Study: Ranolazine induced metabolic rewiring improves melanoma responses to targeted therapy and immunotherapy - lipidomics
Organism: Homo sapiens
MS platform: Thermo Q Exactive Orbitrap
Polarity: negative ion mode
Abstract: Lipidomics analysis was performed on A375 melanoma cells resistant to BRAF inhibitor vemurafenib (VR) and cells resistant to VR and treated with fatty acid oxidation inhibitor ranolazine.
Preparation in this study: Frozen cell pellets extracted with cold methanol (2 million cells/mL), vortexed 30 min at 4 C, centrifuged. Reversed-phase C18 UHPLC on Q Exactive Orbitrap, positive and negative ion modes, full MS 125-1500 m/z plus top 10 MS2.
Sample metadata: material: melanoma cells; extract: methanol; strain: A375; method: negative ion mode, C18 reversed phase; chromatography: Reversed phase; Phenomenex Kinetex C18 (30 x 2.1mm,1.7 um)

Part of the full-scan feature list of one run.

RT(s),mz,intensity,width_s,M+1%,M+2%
192,301.1662,1.0e5,119,-,-
192,1128.7330,8.9e4,5,103,-
192,357.1558,8.3e4,31,-,-
192,523.4732,7.4e4,21,-,-
192,489.2708,7.2e4,25,-,-
192,286.1662,6.9e4,17,-,-
192,369.1920,6.8e4,19,-,-
192,475.2912,6.2e4,14,-,-
192,285.0982,5.4e4,5,-,-
193,696.4983,1.2e5,5,-,-
193,475.2551,1.1e5,23,-,-
193,467.4107,1.1e5,11,-,-
193,425.3274,8.6e4,25,-,-
193,227.1285,7.7e4,45,-,-
193,387.1662,7.2e4,29,-,-
193,347.1713,6.9e4,6,-,-
193,385.2596,6.9e4,11,-,-
194,148.0756,9.4e4,24,-,-
194,399.2388,7.5e4,23,-,-
195,919.6267,1.6e5,8,-,-
195,585.4850,1.6e5,4,-,-
195,515.4316,1.5e5,4,-,-
195,880.6066,1.4e5,7,63,-
195,1143.2521,1.3e5,5,-,-
195,1481.0758,1.2e5,4,-,-
195,359.2077,7.9e4,20,-,-
196,445.2445,1.1e5,40,-,-
196,459.2604,1.1e5,31,-,-
197,251.0595,9.9e4,7,-,-
197,255.0874,9.6e4,10,-,-
197,299.1137,8.6e4,16,-,-
197,285.1709,7.1e4,22,-,-
198,1466.0559,1.7e5,4,92,-
198,789.5824,1.6e5,8,-,-
198,1492.0720,1.5e5,4,106,-
198,704.5212,1.3e5,10,-,-
198,1498.0822,1.3e5,8,-,-
198,746.5500,1.2e5,4,-,-
198,289.1295,1.1e5,28,-,-
198,691.6610,1.1e5,16,-,-
198,665.6090,1.0e5,6,-,-
198,661.6138,9.9e4,7,-,-
198,589.5569,8.5e4,4,-,-
198,635.5983,8.5e4,6,-,-
198,317.1971,8.2e4,21,-,-
198,311.2231,8.1e4,7,-,-
198,361.1871,7.5e4,17,-,-
198,327.1450,7.3e4,23,-,-
198,429.2493,6.1e4,14,-,-
198,373.2231,5.8e4,6,-,-
198,461.2398,1.1e5,36,-,-
198,733.7089,7.9e4,4,-,-
200,519.3906,1.2e5,29,-,-
200,415.1977,1.1e5,41,-,-
200,719.6561,8.9e4,10,-,-
200,1485.0973,8.2e4,10,-,-
200,403.2338,6.6e4,25,-,-
200,343.1401,6.4e4,47,-,-
201,599.5436,1.6e5,5,-,-
201,273.0982,1.2e5,26,-,-
201,443.2288,9.6e4,30,-,-
201,375.2027,9.5e4,12,-,-
201,547.4221,8.0e4,6,-,-
201,385.1869,7.8e4,39,-,-
201,341.1608,6.6e4,9,-,-
202,695.5036,1.6e5,7,-,-
202,928.6269,1.5e5,10,-,-
202,1468.0722,1.1e5,10,93,-
202,473.2393,8.6e4,34,-,-
202,805.7658,8.1e4,10,-,-
203,835.6226,1.6e5,11,-,-
203,922.6533,1.5e5,10,-,-
203,808.5561,1.3e5,12,-,-
203,816.6127,1.2e5,12,-,-
203,229.1443,1.1e5,60,-,-
203,703.6612,8.5e4,7,-,-
203,447.2237,7.9e4,9,-,-
203,607.6044,6.8e4,7,-,-
204,601.5174,1.4e5,8,-,-
204,761.7034,8.9e4,8,-,-
204,1180.7940,7.6e4,5,-,-
205,886.6554,1.5e5,6,-,-
205,906.6607,1.3e5,10,-,-
205,856.6441,1.2e5,6,-,-
205,881.6469,1.1e5,4,-,-
205,313.2387,9.7e4,53,-,-
205,259.1554,9.1e4,130,-,-
206,882.6607,1.3e5,6,-,-
206,677.5366,1.1e5,4,-,-
206,638.5734,9.7e4,4,-,-
206,953.6954,7.9e4,4,-,-
206,1018.7425,7.6e4,4,-,-
206,297.1344,6.7e4,12,-,-
207,829.6603,1.5e5,4,-,-
207,831.6645,1.4e5,9,-,-
207,924.6728,1.0e5,8,-,-
207,299.2593,5.7e4,5,-,-
208,950.6895,1.4e5,6,-,-
208,885.7125,1.4e5,3,64,-
208,341.2334,9.7e4,42,-,-
208,365.2188,8.1e4,13,-,-
208,317.1244,6.2e4,13,-,-
209,1395.9357,1.7e5,4,99,-
209,639.5216,1.6e5,6,-,-
209,926.6859,1.5e5,3,-,-
209,618.4854,1.4e5,28,-,-
209,613.5046,1.2e5,4,-,-
209,371.1720,1.1e5,77,-,-
209,211.1337,1.0e5,115,-,-
209,803.7499,7.9e4,2,-,-
209,298.2471,6.7e4,13,-,-
209,401.1820,6.1e4,4,-,-
209,1421.9502,1.7e5,5,89,-
209,766.3785,1.6e5,2,-,-
209,618.5821,1.2e5,5,-,-
209,664.5905,9.1e4,2,-,-
210,690.6047,1.4e5,5,-,-
210,882.7052,1.3e5,3,63,-
210,226.1446,1.5e5,9,-,-
210,806.5997,1.5e5,7,-,-
210,286.1667,1.3e5,58,-,-
210,212.1291,1.2e5,58,-,-
210,211.1085,1.1e5,16,-,-
210,269.1513,1.1e5,50,-,-
210,157.0974,1.1e5,24,-,-
210,168.1024,1.0e5,58,-,-
210,169.0975,1.0e5,16,-,-
210,228.1243,9.4e4,45,-,-
210,654.6023,8.8e4,3,-,-
210,799.6676,8.3e4,6,-,-
210,209.1294,7.7e4,48,-,-
211,896.7211,1.5e5,4,70,-
211,667.5527,1.5e5,5,-,-
211,1385.9499,1.2e5,4,102,-
211,399.2393,6.4e4,14,-,-
211,1105.3251,1.3e5,2,130,-
211,747.7243,1.3e5,6,60,-
211,705.5698,1.1e5,6,-,-
211,632.5982,9.9e4,5,-,-
211,910.6929,9.0e4,2,-,-
212,712.4871,1.6e5,3,62,-
212,1437.9821,1.1e5,4,96,-
212,1117.8264,9.9e4,3,102,-
212,1447.9657,9.6e4,7,101,-
212,978.7180,6.8e4,3,-,-
213,1387.9636,1.4e5,5,70,-
213,633.5048,1.1e5,3,-,-
213,1475.9967,9.6e4,4,-,-
213,794.4091,1.4e5,4,-,-
213,790.5637,1.4e5,11,65,-
213,730.6473,1.2e5,4,-,-
213,1478.0113,9.6e4,4,71,72
213,807.6039,8.3e4,3,-,-
213,1132.3443,7.1e4,3,-,-
214,713.4936,1.3e5,4,72,-
215,670.5943,1.3e5,2,-,-
215,1389.9794,9.7e4,4,-,-
215,916.7004,6.0e4,3,-,-
215,1377.9773,1.6e5,6,62,-
215,898.7369,1.3e5,4,60,-
216,888.7074,1.3e5,7,65,-
216,701.4957,7.9e4,3,95,-
216,605.4468,5.8e4,5,-,-
216,719.7250,4.8e4,3,-,-
216,789.7712,8.7e4,6,69,-
216,136.8906,6.9e4,10,-,-
216,933.6916,6.0e4,5,-,-
216,487.2553,5.4e4,2,-,-
217,1444.0230,1.7e5,4,57,-
217,956.7345,1.7e5,4,53,-
217,732.6630,1.5e5,3,53,-
217,686.5580,8.5e4,2,-,-
217,793.5812,5.3e4,4,-,-
217,365.1642,4.9e4,4,-,-
217,808.6152,1.3e5,3,58,-
217,822.4415,1.0e5,3,-,-
217,735.6166,7.9e4,2,-,-
217,737.6433,6.2e4,2,-,-
217,934.6969,5.8e4,6,-,-
217,678.6416,5.7e4,2,-,-
217,182.0818,7.7e4,43,-,-
218,1459.0438,9.1e4,4,-,-
218,725.6428,6.9e4,4,-,-
219,577.5938,1.4e5,6,41,-
219,831.8187,6.9e4,6,-,-
219,1025.8289,6.0e4,2,-,-
219,794.5451,5.5e4,13,-,-
219,932.7316,1.2e5,5,59,-
220,958.7496,1.5e5,4,66,-
220,736.6839,1.5e5,3,36,-
220,591.6095,1.2e5,7,44,-
220,739.6618,4.8e4,2,-,-
220,694.6722,7.8e4,3,-,-
220,763.6473,6.5e4,3,-,-
220,850.4723,4.8e4,2,-,-
221,801.8086,1.1e5,6,61,-
221,795.5507,4.1e4,11,-,-
221,489.2350,3.3e4,4,-,-
222,1027.8449,6.5e4,3,55,-
222,279.1721,3.6e4,3,-,-
